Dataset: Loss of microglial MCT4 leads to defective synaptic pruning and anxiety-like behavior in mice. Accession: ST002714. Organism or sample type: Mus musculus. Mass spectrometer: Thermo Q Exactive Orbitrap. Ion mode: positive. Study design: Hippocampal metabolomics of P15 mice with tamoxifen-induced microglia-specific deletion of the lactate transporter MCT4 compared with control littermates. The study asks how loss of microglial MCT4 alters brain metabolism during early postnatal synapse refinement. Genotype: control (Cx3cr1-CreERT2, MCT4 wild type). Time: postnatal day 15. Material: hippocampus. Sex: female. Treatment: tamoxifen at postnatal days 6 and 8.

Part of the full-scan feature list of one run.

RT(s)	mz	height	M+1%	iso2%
123	307.227	1.7e4	18	-
123	158.964	4.2e3	-	-
123	783.070	4.1e3	-	-
123	398.327	3.6e3	-	-
123	174.938	3.5e3	-	-
124	225.196	3.4e4	-	-
124	289.217	9.3e3	-	-
124	267.175	7.9e3	-	-
124	89.953	4.8e3	-	-
124	801.052	2.6e3	-	-
124	113.017	2.3e3	-	-
124	866.662	2.2e3	-	-
124	798.594	1.9e3	-	-
124	86.097	2.3e4	-	-
124	418.251	2.0e3	-	-
125	158.154	6.1e4	-	-
125	602.273	5.4e3	-	-
125	88.112	2.0e3	-	-
125	415.212	1.8e5	-	-
126	105.042	6.6e4	-	-
126	89.841	1.1e4	-	-
126	172.170	9.7e3	-	-
126	753.563	5.6e3	-	-
126	84.395	4.4e3	-	-
126	92.732	4.0e3	-	-
126	824.047	2.5e3	-	-
126	879.573	2.3e3	-	-
126	394.875	2.3e3	-	-
126	825.558	2.2e3	-	-
126	326.887	2.1e3	-	-
126	822.532	1.9e3	-	-
126	812.523	1.9e4	54	-
126	414.735	3.3e3	-	-
126	420.283	2.7e3	-	-
126	314.269	2.7e3	-	-
126	812.047	2.5e3	-	-
126	81.729	1.9e3	-	-
127	411.264	3.5e3	-	-
127	129.959	2.0e3	-	-
127	89.507	1.6e4	-	-
127	260.168	5.7e3	-	-
127	268.227	4.4e3	-	-
127	123.049	3.9e3	-	-
127	374.319	2.8e3	-	-
127	775.036	2.0e3	-	-
127	801.548	1.9e3	-	-
128	120.026	2.0e3	-	-
128	364.358	2.8e3	-	-
129	278.248	5.3e3	-	-
129	78.503	3.0e3	-	-
129	140.082	5.4e4	-	-
129	256.152	4.2e3	-	-
129	156.042	4.0e3	-	-
129	118.123	3.3e3	-	-
129	84.395	2.8e3	-	-
129	709.547	1.9e3	-	-
130	281.248	4.5e3	-	-
130	83.058	1.2e4	-	-
130	106.951	7.2e3	-	-
130	343.296	5.3e3	-	-
130	90.177	3.4e3	-	-
130	174.938	2.7e3	-	-
130	155.155	2.5e3	-	-
131	104.107	3.0e4	-	-
131	105.042	1.1e5	-	-
131	74.071	2.1e4	-	-
131	86.097	1.6e4	-	-
131	79.990	1.4e4	-	-
131	186.186	3.4e3	-	-
132	146.981	2.0e5	-	-
132	84.508	4.6e4	-	-
132	418.238	1.2e4	-	-
132	820.526	9.6e3	45	-
132	90.065	9.1e3	-	-
132	297.196	4.9e3	-	-
132	878.571	4.3e3	38	-
132	848.556	3.5e3	60	-
132	354.319	3.1e3	-	-
132	824.555	2.5e3	-	-
132	84.731	4.5e3	-	-
132	818.563	1.9e3	-	-
132	87.510	1.9e3	-	-
133	263.237	2.4e3	-	-
133	140.082	1.1e5	-	-
133	280.264	7.0e4	22	-
133	81.045	5.6e4	-	-
133	113.071	3.7e4	-	-
133	100.063	3.5e4	-	-
133	117.066	1.6e4	-	-
133	71.061	1.3e4	-	-
133	95.060	1.1e4	-	-
133	75.055	9.3e3	-	-
133	85.076	3.1e3	-	-
134	267.173	1.1e4	-	-
134	385.347	2.9e3	-	-
134	111.522	2.2e3	-	-
134	105.042	8.1e4	-	-
135	163.076	3.2e4	-	-
135	343.155	1.8e4	-	-
135	365.137	1.5e4	-	-
